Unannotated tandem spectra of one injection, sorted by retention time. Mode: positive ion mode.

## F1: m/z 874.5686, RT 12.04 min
25-100%	856.6221, 792.4797, 789.3445, 601.5850, 857.7132, 815.5959, 814.5245, 816.6301, 788.7421, 842.5733
5-25%	575.5977, 830.6606, 733.5494, 759.4000, 577.5592, 817.5750, 702.3839, 731.4951, 730.7786, 839.9422, 713.0753, 843.6183

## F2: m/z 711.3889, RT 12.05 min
25-100%	626.4204
5-25%	454.2922, 625.4163, 653.3271, 597.2772, 128.9528, 432.4710, 146.1050, 422.0790
0-5%	125.8956, 146.0957, 486.9981

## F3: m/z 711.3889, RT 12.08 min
25-100%	653.3594, 626.4597, 454.2177
5-25%	625.4615, 693.4846, 651.3404, 629.6572
0-5%	455.2621, 628.6904, 459.4943, 489.2123, 702.8169, 666.8552, 627.3714, 615.3016, 266.1778, 535.6032, 581.4368, 457.1522, 591.6095, 685.9924, 667.9128

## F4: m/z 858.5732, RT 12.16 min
25-100%	840.6924, 798.5611, 773.4098, 822.6179, 800.4564, 777.3350, 802.4807, 776.3003, 814.4834, 796.2310, 827.0294
5-25%	831.3735, 723.4141, 624.2434, 774.6599, 507.3806, 639.5422, 722.2322, 640.4810, 786.4014, 803.9605, 740.4647

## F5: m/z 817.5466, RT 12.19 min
25-100%	576.2980, 632.3529
5-25%	688.4094, 631.6987, 219.2338
0-5%	575.2552, 817.5374, 759.6764, 735.3286, 687.3149, 732.4408, 799.8058, 630.3469, 614.4650, 800.6475, 758.7202, 783.6339, 757.4673

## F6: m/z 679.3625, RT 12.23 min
25-100%	596.9882, 621.5087, 661.5634, 672.9246, 662.4816, 619.3535, 595.3065, 594.0518, 597.6274, 561.4709, 295.2027, 513.7366
5-25%	651.6115, 461.3982, 605.3065, 464.4257, 536.3406, 616.9551, 226.2009, 643.5732, 311.2823, 560.5476

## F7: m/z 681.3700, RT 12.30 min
25-100%	622.4035, 621.4066, 623.4833
5-25%	599.1872, 596.4529, 560.4593, 597.2075, 595.6764, 565.3873, 654.4426, 522.7695, 604.8051, 618.5916, 556.5270, 584.5488, 561.4858, 562.8244, 491.4401, 460.6696, 607.4630, 540.8961, 624.4734

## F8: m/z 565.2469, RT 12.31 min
25-100%	104.1068
5-25%	184.0733, 509.1845, 223.0517, 279.1144, 453.1222, 271.2058, 565.2476, 215.1428, 105.1102
0-5%	124.9997, 335.1760, 241.0627, 377.0929, 159.0802, 243.1745, 397.0601, 213.1642, 297.1240, 185.0764, 193.0407

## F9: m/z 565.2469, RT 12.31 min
25-100%	509.2108
5-25%	335.1721, 271.2961, 453.1277, 279.1009
0-5%	241.1642, 215.1939, 547.5925, 243.2292, 546.6004, 159.0998, 483.4646, 548.3545, 223.0774

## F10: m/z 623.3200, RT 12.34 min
25-100%	623.3165, 434.1574
5-25%	433.1538, 435.1602
0-5%	244.9973, 378.0941, 147.1166, 377.0910, 343.2220, 296.1127, 295.1079, 148.1201, 566.2540, 510.1876, 189.1636, 190.1666, 321.0273, 223.0518, 279.1149, 239.0464, 454.1231, 322.0358

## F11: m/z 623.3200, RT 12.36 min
25-100%	567.2508, 511.1902, 566.3553, 623.3215
5-25%	510.1706, 434.1252, 433.1487, 336.1259, 272.1548, 335.1235, 337.1137, 271.1706, 435.1420, 273.1371, 242.1545
0-5%	454.0773, 241.1262, 279.0658, 565.1899, 280.0685, 509.1313, 243.2387

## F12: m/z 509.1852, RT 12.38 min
25-100%	453.0837
5-25%	460.1209, 223.0111, 279.0423, 397.0208
0-5%	237.0500, 238.0494, 491.4314, 240.9511, 297.1650, 449.3580, 426.8280, 492.2785, 454.1642, 459.1180

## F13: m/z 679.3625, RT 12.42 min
25-100%	621.3790, 619.5107, 661.3554, 597.0447, 594.3005, 662.5439
5-25%	423.2858, 310.2349, 463.4627, 559.3192, 564.4420, 606.9415, 425.2733, 537.3365, 595.1528, 643.4798, 527.3033, 605.3762, 623.2265, 525.4196, 184.0282, 583.0881

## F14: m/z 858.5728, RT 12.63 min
25-100%	720.5820, 773.3706, 777.3447, 840.5551, 798.4975, 776.1109, 799.5986, 801.3094
5-25%	814.0830, 822.6353, 812.4467, 774.3708, 713.4836, 771.7961, 641.2789, 742.4086, 849.2939, 841.5294, 814.9012, 484.9709, 756.9493, 824.6396

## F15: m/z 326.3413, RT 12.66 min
25-100%	308.2637, 239.2919, 245.0310
5-25%	250.8667, 224.2733, 269.0354, 198.1887, 241.0865, 244.0796, 267.2905, 263.2759, 290.3523, 222.2436, 282.9429, 293.7139, 160.9422, 153.1280, 128.9896, 221.1057, 291.1999
0-5%	262.0741, 163.0859

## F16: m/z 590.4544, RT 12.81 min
25-100%	573.4780, 572.4064
5-25%	505.0353, 507.9398, 532.2281, 509.1175, 184.2115, 581.8090, 555.4249, 476.4976, 546.1259, 513.4745, 498.5248, 503.3390, 335.3024, 530.9954, 447.2030, 559.2574, 528.9512, 561.9189, 533.2377, 547.4460

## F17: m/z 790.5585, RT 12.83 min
25-100%	772.5316, 756.5402
5-25%	754.5114, 183.9905
0-5%	650.4341, 705.1605, 773.5373, 605.5819, 732.5285, 731.4987, 755.8937, 708.3471, 757.2338, 706.4065, 709.1176

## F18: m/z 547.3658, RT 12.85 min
25-100%	529.4624, 528.4476, 530.4025
5-25%	487.2859, 462.8970, 489.2067, 465.2100, 462.0050, 417.3973, 511.3696, 504.2258, 515.4178, 265.2412, 393.4668, 435.4330, 305.3417, 473.3758, 426.9184, 419.2669, 490.2545, 371.4464, 460.9406

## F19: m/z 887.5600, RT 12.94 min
25-100%	785.5276, 829.5562
5-25%	828.3672, 801.7806, 805.4412, 789.5693, 802.5200, 803.2670, 843.6182
0-5%	588.2071, 869.5981, 868.7847, 704.4803, 806.2852, 767.6114, 715.4937, 682.8187, 831.3558, 870.6346, 826.9268, 771.3433, 716.7866

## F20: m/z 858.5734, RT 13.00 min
25-100%	773.3721, 518.2932, 840.4529, 798.5219, 776.1683, 740.5615, 777.2894, 799.4716, 800.3252
5-25%	774.3101, 822.5046, 521.6609, 841.4864, 780.7537, 849.3596, 826.6832, 763.3673, 832.7631, 813.8715, 696.8616, 678.6013, 801.3665

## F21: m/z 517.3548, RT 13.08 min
25-100%	499.4602
5-25%	435.0599, 481.3778, 459.2216, 363.4500, 433.1039, 457.1953, 467.4223, 489.5085, 441.2714, 460.1841, 359.2493, 432.2610, 389.3250, 279.2418, 508.8276, 402.4730, 401.2143
0-5%	500.4530, 350.0028, 391.2876, 485.3694

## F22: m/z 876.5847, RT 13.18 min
25-100%	577.5821, 791.4016, 603.5860, 794.2838, 858.5974, 792.3984, 795.3176, 818.6071, 817.2962, 859.6559, 759.9438, 749.2493
5-25%	756.7672, 840.7607, 730.6869, 809.0281, 478.3491, 738.5588, 550.3751, 736.6356, 831.8131, 733.2632

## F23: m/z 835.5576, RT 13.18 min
25-100%	219.1744, 308.1242, 364.1868
5-25%	336.1915, 252.0615, 184.0736, 163.1122
0-5%	128.9534, 652.5864, 262.1170, 179.1072, 124.1639, 198.9747, 597.5298, 796.3932, 722.5162, 732.6559, 473.3051, 684.6647, 166.2000, 439.6516, 92.0462

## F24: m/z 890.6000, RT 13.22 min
25-100%	805.4216, 830.7333, 808.3670, 832.9332, 831.7634, 809.4156, 846.5529, 806.2895
5-25%	872.8054, 873.5909, 785.4232, 858.7402, 854.5245, 794.8224, 882.2512, 823.4452, 803.7098, 508.4686, 802.5120, 787.4353, 750.9290, 847.3722

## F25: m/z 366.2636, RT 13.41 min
25-100%	349.3955, 279.2493, 348.3674, 331.3343, 280.9585, 306.3089
5-25%	265.2757, 285.0455, 336.3532, 324.2690, 254.2202, 267.0708, 268.3302, 282.1916, 334.2842
0-5%	350.0675, 177.1817, 184.1214, 279.9547, 114.1339, 288.2844, 284.0518

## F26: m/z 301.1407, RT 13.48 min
25-100%	283.2356
5-25%	173.1933, 259.2672, 284.3080, 219.2329, 161.1522, 242.1732, 147.1748, 216.9342, 129.0105, 135.1622, 140.0651, 157.1302
0-5%	214.9934, 171.1724, 273.2748, 220.0923, 245.1650, 254.1150, 169.1096, 179.0678, 111.0549

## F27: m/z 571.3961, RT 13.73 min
25-100%	571.4022
5-25%	563.0507, 553.3049, 554.4547, 486.1135
0-5%	451.3131, 513.2195, 486.9840, 272.3193, 511.1832, 413.2762, 488.9833, 535.3875, 285.2091, 203.0050, 507.4691, 544.9476, 514.5567, 179.1343, 536.4447, 436.8093, 529.3861

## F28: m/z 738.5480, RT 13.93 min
25-100%	457.1700
5-25%	720.5300, 433.2897

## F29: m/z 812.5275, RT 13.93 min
25-100%	184.0733
5-25%	668.4609, 128.9534, 513.4482, 637.4462, 544.4714, 185.0778, 513.1487, 486.2183
0-5%	754.9749, 766.5529, 485.2162, 256.8477, 196.8125, 170.1396, 629.4655, 294.3271, 190.9714, 257.2443, 257.2581

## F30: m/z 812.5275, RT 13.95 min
25-100%	696.5640, 727.5298, 753.4671, 627.5303, 486.3171, 730.3267, 752.3329, 754.6660, 184.1011
5-25%	731.2337, 795.6456, 794.5206, 669.4647, 728.4645, 712.5896, 485.2857, 475.0091, 768.7025, 487.3537, 780.9044, 676.0619, 685.5466

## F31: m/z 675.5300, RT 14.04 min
25-100%	184.0068, 185.0029
5-25%	185.9998, 657.5035, 338.2559

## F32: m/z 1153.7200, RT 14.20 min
25-100%	1068.3394, 1094.8369, 1121.1851, 1071.6382, 909.7365, 1072.2991, 1093.4967, 1096.4556, 1124.7329, 955.5423, 1048.4662, 692.7917
5-25%	343.1037, 1038.3890, 1046.1212, 748.1237, 833.8167, 1110.1041, 757.5761, 805.5588, 1079.2871, 1122.4219

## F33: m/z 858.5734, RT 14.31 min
25-100%	798.5638, 713.5699, 800.5933, 840.5601, 773.4973, 799.5107
5-25%	738.5272, 742.7893, 841.7384, 777.2863, 712.6702, 808.4678, 776.1931, 822.6402, 785.3804, 518.2927, 283.3149, 797.1667, 724.4445, 692.4739, 735.3558, 771.6253

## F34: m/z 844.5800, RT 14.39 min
25-100%	786.6104, 759.5532, 785.4796, 814.9603, 502.4323, 626.2424, 788.4860, 763.2487, 183.9167, 826.6610
5-25%	781.7315, 787.3661, 644.3387, 770.7476, 718.3450, 784.7543, 386.2709, 726.3480, 518.4227, 799.2915, 760.2867, 466.5030

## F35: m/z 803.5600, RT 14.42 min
25-100%	219.1669, 220.1819, 786.4808
5-25%	221.1819, 730.4882, 203.1669, 785.4393
0-5%	204.1784, 729.7100, 561.4515, 784.6282, 562.3291, 505.3738, 618.2313, 504.3646, 560.5411, 721.6565, 617.2011, 506.2998, 674.3521, 205.1342, 728.7350

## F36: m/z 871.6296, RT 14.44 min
25-100%	219.1607, 786.6016, 811.4029, 524.5414
5-25%	789.4960, 813.7735, 812.6870, 853.6673, 827.0187, 827.9769, 809.7440, 671.7209, 755.3294, 705.1368, 787.3240, 220.0499, 622.2544, 836.6475, 784.6756, 754.3576, 518.3620, 612.6436

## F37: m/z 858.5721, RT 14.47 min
25-100%	773.3649, 776.5745, 640.3849, 840.5351, 799.6541, 837.1027, 841.5206, 828.7081, 440.1006
5-25%	534.5452, 672.6777, 796.5410, 600.8553, 219.1287, 774.4037, 798.6674, 822.6830, 713.5126, 722.6262, 688.5344, 651.8492, 368.2241

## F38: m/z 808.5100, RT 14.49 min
25-100%	808.5149, 370.1742, 589.3446, 371.1773, 152.0068
5-25%	588.3413, 219.1746, 241.1566, 590.3470, 220.1780, 242.1601
0-5%	372.1795, 153.0108

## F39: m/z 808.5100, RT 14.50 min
25-100%	589.3534, 370.1584, 588.3584, 371.1526, 590.3401
5-25%	241.1181, 372.1575
0-5%	242.1270, 749.5001, 219.1905

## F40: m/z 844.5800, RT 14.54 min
25-100%	759.1833, 787.5025, 785.5414, 784.1562, 826.4488, 502.5718, 724.5765
5-25%	763.5028, 809.7570, 264.2674, 408.3824, 762.4109, 522.3433, 256.2520, 802.2767, 184.0090, 782.8012, 827.6464, 781.1381, 700.4456, 703.7136, 818.9883

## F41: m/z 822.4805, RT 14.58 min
25-100%	822.4890, 184.0731
5-25%	604.3333, 766.4412, 386.1721
0-5%	639.4824, 548.2726, 772.3407, 559.7078, 90.1079, 432.8925, 252.8084, 277.7217, 124.9476, 239.9940, 381.1595

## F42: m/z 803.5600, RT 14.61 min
25-100%	219.1637, 785.6483, 721.6074, 220.2050, 786.5899, 745.4658
5-25%	221.2596, 718.2309, 184.0253, 730.3458, 719.2686, 743.4780, 744.2859, 603.3950, 759.6755, 203.1950, 679.5345, 700.3462, 772.9534
0-5%	621.5600, 756.9712, 687.5706

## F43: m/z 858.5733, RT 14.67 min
25-100%	799.5757, 773.4861, 800.5778, 798.5776, 776.6524, 840.6107, 774.1359, 802.6591
5-25%	755.3284, 757.5844, 814.4677, 531.0720, 777.3718, 790.5482, 744.2812, 580.9363, 184.1915, 740.5605, 822.5980, 834.7476, 734.9284, 712.6106

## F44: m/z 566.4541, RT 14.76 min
25-100%	548.4919, 566.4484, 549.5389, 507.3790, 184.0357, 508.2505, 506.1638, 482.0148
5-25%	481.0938, 489.3786, 509.2214, 350.4090, 484.0288, 492.4131, 291.1464, 448.3063, 524.6107, 558.5875, 463.3170, 531.4236, 503.6923, 300.2427

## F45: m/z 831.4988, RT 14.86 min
25-100%	282.9969, 571.4581, 549.4603
0-5%	589.5269, 575.3059, 772.4718, 265.0065, 746.2490, 813.6566, 773.3856

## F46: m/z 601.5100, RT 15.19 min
25-100%	314.2878, 315.2849, 313.2755
5-25%	583.5270, 270.1935
0-5%	203.2403, 269.2376, 584.5212, 271.1478, 369.4401, 543.5101, 204.1899, 437.3155, 368.2679, 344.2978, 592.8940, 159.1552, 171.0905, 319.3528, 542.5192, 541.2576, 345.3734

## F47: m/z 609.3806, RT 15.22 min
25-100%	419.2764, 591.4316, 551.3441, 553.3214, 590.6810, 475.3816, 592.4766, 363.2047, 547.0288, 527.3005, 549.1895, 550.5446
5-25%	573.4078, 405.2458, 423.0996, 565.0842, 303.1214, 309.3091, 367.1931, 349.3928, 345.4073, 471.5680

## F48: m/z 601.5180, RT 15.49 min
25-100%	601.5111, 265.1937, 319.2197, 263.1852, 527.4297, 321.2331
5-25%	247.1740, 245.2195, 135.0275, 149.0550, 163.0322, 545.5429, 161.1580, 175.1584, 509.4942, 177.1823, 133.0455, 189.1028, 151.1088, 191.1416, 147.1035, 165.0534

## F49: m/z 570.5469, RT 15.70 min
25-100%	272.2600, 570.5475, 225.1472
5-25%	254.2516, 496.5120, 328.2841, 135.0171, 271.2725, 123.0528, 149.1117, 137.1120
0-5%	121.0793, 151.1143, 207.2335, 163.1029, 172.1421, 153.0574, 158.1837, 125.0829, 552.5587, 253.2527, 283.2011

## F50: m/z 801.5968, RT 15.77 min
25-100%	636.4355, 635.4363, 607.4294, 184.0244
5-25%	652.4230, 742.4838, 523.2975, 634.4830, 755.6577, 741.4878, 457.2229, 222.0406
0-5%	783.5463, 592.4207, 606.5246, 618.5309, 637.4805, 464.3351, 463.2910, 608.3911, 536.2468, 425.3047

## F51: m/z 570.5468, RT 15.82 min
25-100%	272.2585, 225.1751
5-25%	254.2567, 514.2679, 328.3008, 496.5339, 135.1679, 271.2654, 123.0768, 137.1575
0-5%	121.0617, 149.1796, 553.5294, 253.2170, 153.1547, 513.2072, 163.1496, 136.1208, 552.5132, 125.0670, 273.2977, 310.2937

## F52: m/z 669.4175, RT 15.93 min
25-100%	611.4241
5-25%	651.6526, 587.2202, 650.8812, 660.8723, 627.4395, 603.1909, 638.6174, 283.2497, 579.7003, 401.4468, 584.3162, 612.6173, 453.3231, 652.6709
0-5%	615.6509, 383.3299, 552.6695, 575.5672, 311.3087, 342.3047, 431.0565

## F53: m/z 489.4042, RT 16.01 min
25-100%	431.3089
5-25%	480.8684, 471.3288, 328.2274
0-5%	474.4946, 472.1659, 445.1090, 447.2225, 429.2774, 402.3753, 274.2175, 278.2346, 428.4518, 378.1231, 201.0903, 319.2379, 360.2917, 454.3655, 339.2556, 391.2913, 277.2079, 412.1976

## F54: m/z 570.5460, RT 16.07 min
25-100%	272.2820, 225.1944
5-25%	254.2618, 328.3126, 496.5923, 135.0665, 149.1421, 123.0974
0-5%	271.3169, 207.1880, 121.0606, 137.1232, 514.6254, 151.1398, 163.1337, 172.1795, 125.1180, 144.1253, 310.3173, 253.2874, 283.3004, 173.1517

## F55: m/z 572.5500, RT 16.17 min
25-100%	273.2820, 272.2726, 225.1915, 226.2027
5-25%	497.4448, 254.2618, 255.2597, 329.3103, 274.2534, 135.0679, 328.3409, 149.0979, 136.0539, 137.0722, 123.1009, 158.1909
0-5%	121.1129, 172.1937, 163.1176, 173.1909, 498.5647, 207.1934

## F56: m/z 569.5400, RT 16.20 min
25-100%	272.2929, 225.1772
5-25%	254.2774, 496.5326, 328.3268, 135.0898, 149.0724
0-5%	137.0744, 121.0488, 123.0763, 163.1274, 207.1741, 151.1130, 153.0914, 158.1588, 172.1665, 283.3240, 514.6196, 253.2689, 273.2099, 125.0901, 144.1357

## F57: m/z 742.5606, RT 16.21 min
25-100%	619.4889, 618.5176, 184.0471, 570.6169, 698.5983
5-25%	697.5465, 683.6019, 724.7290, 684.5647, 682.9105, 601.6271, 617.8806, 725.7374
0-5%	666.3699, 500.3558, 686.9589, 699.6387, 597.5335, 711.7137, 430.4595, 289.1804, 706.3839

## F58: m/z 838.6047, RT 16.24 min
25-100%	802.4875, 780.6951
5-25%	838.5962, 806.5307, 779.8694, 698.6600, 803.5001, 778.9174
0-5%	549.1888, 808.9553, 184.1423, 504.3760, 751.4197, 596.2955, 782.5405, 756.3167, 821.3994, 753.5562, 805.2323, 456.9785, 797.4473, 578.3386

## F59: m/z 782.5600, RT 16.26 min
25-100%	183.9943
5-25%	184.9864, 697.4932, 725.4606, 185.9984
0-5%	726.5208, 465.2039, 641.5614, 492.2235, 627.6599, 723.5439, 724.5962, 464.1990, 347.3263, 763.5471

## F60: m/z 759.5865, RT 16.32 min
25-100%	621.0972, 700.4990, 620.0370, 184.0033, 576.4331, 715.6230, 741.5801, 701.4441, 730.8917, 716.6035, 500.3436, 635.4593, 618.5388, 633.1525, 699.6460, 573.6130, 717.4296, 723.4534, 430.0795, 461.7615, 501.3282
5-25%	664.5925

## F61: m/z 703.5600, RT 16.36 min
25-100%	184.0470, 185.0261
5-25%	685.5419, 186.0145, 684.5801

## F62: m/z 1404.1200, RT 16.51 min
25-100%	702.5197, 885.5977, 701.5190, 884.6188, 703.5170, 886.5936
0-5%	716.5508, 715.5881, 684.6050, 717.6295, 367.0030, 1386.0645, 804.6361, 685.5374

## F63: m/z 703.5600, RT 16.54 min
25-100%	184.0914, 185.0919
5-25%	685.6461, 186.0847
0-5%	684.8070

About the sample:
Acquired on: LTQ Velos ETD
Preparation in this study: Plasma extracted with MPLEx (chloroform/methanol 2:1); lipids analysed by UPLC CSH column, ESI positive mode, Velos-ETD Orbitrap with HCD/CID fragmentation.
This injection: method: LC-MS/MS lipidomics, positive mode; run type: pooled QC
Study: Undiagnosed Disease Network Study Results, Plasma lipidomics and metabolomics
